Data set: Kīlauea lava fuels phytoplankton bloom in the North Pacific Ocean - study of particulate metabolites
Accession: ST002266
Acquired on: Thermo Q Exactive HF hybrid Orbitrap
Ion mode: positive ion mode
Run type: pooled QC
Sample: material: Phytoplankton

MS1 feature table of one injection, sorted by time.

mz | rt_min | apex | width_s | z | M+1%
138.931 | 8.06 | 7.1e4 | 11 | - | -
166.899 | 8.06 | 6.2e4 | 11 | - | -
110.080 | 8.06 | 6.0e4 | 2 | - | -
112.018 | 8.07 | 3.6e5 | 7 | - | -
219.187 | 8.07 | 8.8e4 | 3 | - | -
193.102 | 8.07 | 5.4e4 | 3 | - | -
132.035 | 8.07 | 5.0e4 | 4 | - | -
99.014 | 8.07 | 4.7e4 | 8 | - | -
215.164 | 8.07 | 3.6e4 | 2 | - | -
143.562 | 8.07 | 3.4e4 | 6 | - | -
389.192 | 8.07 | 3.2e4 | 3 | - | -
141.022 | 8.08 | 3.2e4 | 25 | - | -
179.126 | 8.08 | 3.1e4 | 6 | - | -
128.951 | 8.10 | 2.4e5 | 21 | - | -
102.301 | 8.10 | 4.5e4 | 8 | - | -
226.991 | 8.10 | 4.4e4 | 21 | - | -
149.988 | 8.10 | 3.6e4 | 45 | - | -
331.190 | 8.10 | 5.3e4 | 2 | - | -
134.097 | 8.11 | 3.3e4 | 19 | - | -
249.185 | 8.12 | 6.4e4 | 4 | - | -
430.283 | 8.13 | 1.2e5 | 5 | - | -
267.196 | 8.13 | 7.3e4 | 4 | - | -
226.199 | 8.13 | 5.0e4 | 19 | - | -
193.063 | 8.13 | 4.1e4 | 28 | - | -
432.280 | 8.13 | 3.8e4 | 3 | - | -
130.008 | 8.14 | 3.5e5 | 11 | - | -
99.014 | 8.14 | 6.1e4 | 4 | - | -
111.024 | 8.14 | 4.4e4 | 25 | - | -
102.088 | 8.14 | 1.4e5 | 3 | - | -
122.619 | 8.14 | 6.1e4 | 3 | - | -
110.081 | 8.14 | 5.9e4 | 8 | - | -
145.075 | 8.14 | 5.8e4 | 3 | - | -
139.105 | 8.14 | 5.1e4 | 3 | - | -
214.253 | 8.14 | 4.6e4 | 9 | - | -
167.126 | 8.14 | 4.1e4 | 8 | - | -
251.201 | 8.14 | 3.2e4 | 7 | - | -
295.227 | 8.15 | 2.2e5 | 6 | 1 | 16
101.980 | 8.15 | 1.6e5 | 3 | - | -
102.089 | 8.15 | 7.6e4 | 4 | - | -
122.476 | 8.15 | 7.0e4 | 3 | - | -
109.960 | 8.15 | 6.9e4 | 3 | - | -
138.931 | 8.15 | 6.2e4 | 3 | - | -
166.899 | 8.15 | 5.0e4 | 3 | - | -
200.012 | 8.15 | 3.2e4 | 11 | - | -
295.151 | 8.15 | 3.2e4 | 9 | - | -
144.890 | 8.16 | 6.6e4 | 3 | - | -
213.926 | 8.16 | 5.4e4 | 3 | - | -
115.076 | 8.17 | 3.6e4 | 21 | - | -
282.857 | 8.17 | 3.2e4 | 5 | - | -
226.128 | 8.18 | 4.0e4 | 5 | - | -
179.126 | 8.18 | 3.1e4 | 7 | - | -
199.169 | 8.19 | 6.1e4 | 5 | - | -
181.159 | 8.19 | 5.0e4 | 2 | - | -
331.248 | 8.20 | 2.9e5 | 5 | 1 | 20
313.237 | 8.20 | 1.1e5 | 6 | - | -
353.230 | 8.20 | 8.7e4 | 4 | - | -
348.275 | 8.20 | 3.5e4 | 5 | - | -
119.086 | 8.20 | 3.3e4 | 12 | - | -
95.044 | 8.21 | 3.6e5 | 8 | - | -
121.101 | 8.21 | 4.0e4 | 27 | - | -
228.232 | 8.21 | 3.1e4 | 14 | - | -
99.014 | 8.22 | 6.0e4 | 19 | - | -
224.166 | 8.22 | 4.0e4 | 25 | - | -
151.112 | 8.22 | 3.1e4 | 22 | - | -
711.069 | 8.22 | 3.1e4 | 8 | - | -
183.135 | 8.23 | 4.6e4 | 23 | - | -
182.040 | 8.23 | 3.8e4 | 46 | - | -
112.018 | 8.24 | 3.7e5 | 11 | - | -
122.618 | 8.24 | 4.5e4 | 9 | - | -
90.009 | 8.24 | 4.4e4 | 13 | - | -
145.073 | 8.24 | 4.3e4 | 8 | - | -
225.149 | 8.24 | 3.3e4 | 14 | - | -
293.211 | 8.25 | 5.7e4 | 3 | - | -
139.103 | 8.25 | 4.3e4 | 9 | - | -
171.960 | 8.25 | 4.0e4 | 124 | - | -
101.980 | 8.26 | 1.4e5 | 5 | - | -
277.107 | 8.26 | 3.9e4 | 2 | - | -
317.092 | 8.26 | 3.2e4 | 27 | - | -
100.076 | 8.27 | 4.2e5 | 14 | - | -
102.092 | 8.27 | 8.6e4 | 6 | - | -
184.133 | 8.27 | 5.0e4 | 26 | - | -
115.557 | 8.27 | 4.1e4 | 23 | - | -
166.899 | 8.27 | 3.3e4 | 3 | - | -
552.265 | 8.27 | 3.2e4 | 2 | - | -
225.196 | 8.28 | 3.1e5 | 21 | - | -
183.139 | 8.28 | 1.3e5 | 28 | - | -
285.137 | 8.28 | 8.1e4 | 19 | - | -
230.248 | 8.28 | 4.4e4 | 10 | - | -
274.090 | 8.29 | 3.4e4 | 7 | - | -
143.011 | 8.30 | 2.9e5 | 180 | - | -
179.107 | 8.30 | 3.8e4 | 64 | - | -
132.035 | 8.31 | 6.6e4 | 17 | - | -
185.115 | 8.31 | 3.4e4 | 7 | - | -
189.076 | 8.31 | 3.2e4 | 15 | - | -
181.090 | 8.32 | 9.6e4 | 19 | - | -
327.180 | 8.32 | 4.7e4 | 3 | - | -
95.044 | 8.33 | 3.8e5 | 6 | - | -
130.008 | 8.33 | 3.3e5 | 8 | - | -
151.005 | 8.33 | 4.5e4 | 51 | - | -
257.159 | 8.33 | 4.1e4 | 3 | - | -
211.988 | 8.33 | 4.1e4 | 7 | - | -
168.563 | 8.33 | 3.5e4 | 19 | - | -
165.091 | 8.33 | 3.3e4 | 19 | - | -
218.212 | 8.33 | 3.1e4 | 21 | - | -
95.050 | 8.33 | 2.6e5 | 10 | - | -
172.115 | 8.33 | 4.3e4 | 25 | - | -
340.090 | 8.33 | 3.8e4 | 21 | - | -
157.086 | 8.33 | 3.1e4 | 13 | - | -
116.053 | 8.34 | 1.5e5 | 25 | - | -
102.092 | 8.35 | 8.4e4 | 4 | - | -
325.126 | 8.35 | 3.9e4 | 20 | - | -
283.142 | 8.36 | 4.7e4 | 18 | - | -
225.987 | 8.36 | 3.1e4 | 10 | - | -
128.951 | 8.37 | 2.4e5 | 165 | - | -
223.163 | 8.38 | 2.4e5 | 26 | - | -
311.185 | 8.38 | 4.4e4 | 2 | - | -
107.050 | 8.38 | 4.0e4 | 317 | - | -
280.907 | 8.38 | 3.1e4 | 7 | - | -
90.009 | 8.38 | 5.1e4 | 6 | - | -
260.258 | 8.38 | 4.3e4 | 6 | - | -
249.938 | 8.38 | 3.6e4 | 20 | - | -
128.107 | 8.38 | 3.2e4 | 29 | - | -
101.769 | 8.39 | 4.1e4 | 8 | - | -
102.301 | 8.39 | 4.0e4 | 14 | - | -
274.090 | 8.39 | 3.6e4 | 6 | - | -
711.069 | 8.39 | 3.4e4 | 12 | - | -
101.980 | 8.40 | 1.5e5 | 5 | - | -
102.089 | 8.40 | 9.4e4 | 5 | - | -
122.476 | 8.40 | 7.5e4 | 6 | - | -
144.890 | 8.40 | 7.3e4 | 5 | - | -
109.959 | 8.40 | 6.6e4 | 7 | - | -
213.925 | 8.40 | 6.1e4 | 10 | - | -
138.931 | 8.40 | 5.9e4 | 7 | - | -
166.900 | 8.40 | 4.7e4 | 7 | - | -
110.082 | 8.40 | 4.2e4 | 5 | - | -
95.044 | 8.41 | 3.5e5 | 7 | - | -
122.618 | 8.41 | 5.6e4 | 9 | - | -
145.073 | 8.41 | 4.6e4 | 15 | - | -
139.103 | 8.41 | 3.6e4 | 15 | - | -
146.039 | 8.42 | 1.1e5 | 404 | - | -
102.092 | 8.44 | 8.6e4 | 8 | - | -
450.270 | 8.44 | 6.3e4 | 2 | - | -
415.233 | 8.44 | 5.3e4 | 3 | - | -
293.211 | 8.44 | 4.5e4 | 2 | - | -
214.253 | 8.44 | 3.4e4 | 15 | - | -
344.810 | 8.44 | 3.2e4 | 22 | - | -
95.050 | 8.45 | 2.2e5 | 11 | - | -
268.154 | 8.45 | 5.0e4 | 12 | - | -
211.169 | 8.45 | 5.0e4 | 12 | - | -
286.942 | 8.46 | 1.8e5 | 409 | - | -
282.857 | 8.46 | 3.4e4 | 14 | - | -
119.086 | 8.46 | 3.1e4 | 11 | - | -
126.006 | 8.47 | 9.7e4 | 146 | - | -
193.159 | 8.47 | 4.4e4 | 9 | - | -
302.914 | 8.47 | 3.1e4 | 16 | - | -
331.248 | 8.48 | 9.4e4 | 3 | - | -
313.237 | 8.48 | 7.3e4 | 3 | - | -
295.227 | 8.48 | 6.3e4 | 2 | - | -
276.989 | 8.48 | 4.7e4 | 93 | - | -
353.230 | 8.48 | 4.1e4 | 3 | - | -
229.180 | 8.48 | 3.2e4 | 5 | - | -
150.027 | 8.48 | 3.2e4 | 15 | - | -
250.178 | 8.49 | 5.2e4 | 7 | - | -
289.833 | 8.49 | 3.7e4 | 75 | - | -
130.008 | 8.50 | 2.9e5 | 5 | - | -
265.180 | 8.50 | 1.2e5 | 3 | - | -
101.981 | 8.50 | 7.7e4 | 7 | - | -
112.038 | 8.50 | 4.0e4 | 23 | - | -
175.003 | 8.50 | 3.1e4 | 23 | - | -
310.863 | 8.50 | 3.1e4 | 44 | - | -
146.519 | 8.51 | 7.2e4 | 7 | - | -
249.185 | 8.51 | 4.0e4 | 22 | - | -
713.067 | 8.51 | 3.3e4 | 12 | - | -
295.190 | 8.52 | 5.6e4 | 3 | - | -
112.520 | 8.52 | 3.9e4 | 24 | - | -
251.201 | 8.52 | 3.3e4 | 11 | - | -
158.981 | 8.53 | 2.5e5 | 657 | - | -
99.014 | 8.53 | 5.2e4 | 3 | - | -
299.185 | 8.53 | 4.0e4 | 7 | - | -
95.044 | 8.54 | 3.3e5 | 4 | - | -
130.008 | 8.54 | 3.1e5 | 3 | - | -
316.248 | 8.54 | 5.4e4 | 3 | - | -
267.196 | 8.54 | 5.2e4 | 9 | - | -
281.175 | 8.54 | 4.5e4 | 4 | - | -
172.170 | 8.55 | 4.4e5 | 3 | 1 | 10
269.211 | 8.55 | 1.4e5 | 7 | 1 | 21
276.015 | 8.55 | 9.2e4 | 5 | - | -
309.204 | 8.56 | 3.1e4 | 7 | - | -
235.133 | 8.57 | 6.1e4 | 4 | - | -
112.520 | 8.57 | 3.5e4 | 7 | - | -
246.955 | 8.57 | 3.4e4 | 9 | - | -
153.127 | 8.57 | 3.3e4 | 40 | - | -
231.971 | 8.57 | 3.2e4 | 23 | - | -
112.018 | 8.58 | 4.0e5 | 33 | - | -
240.196 | 8.58 | 6.4e4 | 2 | - | -
99.014 | 8.58 | 4.8e4 | 5 | - | -
200.012 | 8.58 | 3.1e4 | 5 | - | -
216.983 | 8.58 | 3.1e4 | 6 | - | -
130.533 | 8.59 | 4.0e5 | 84 | - | -
130.008 | 8.59 | 2.8e5 | 3 | - | -
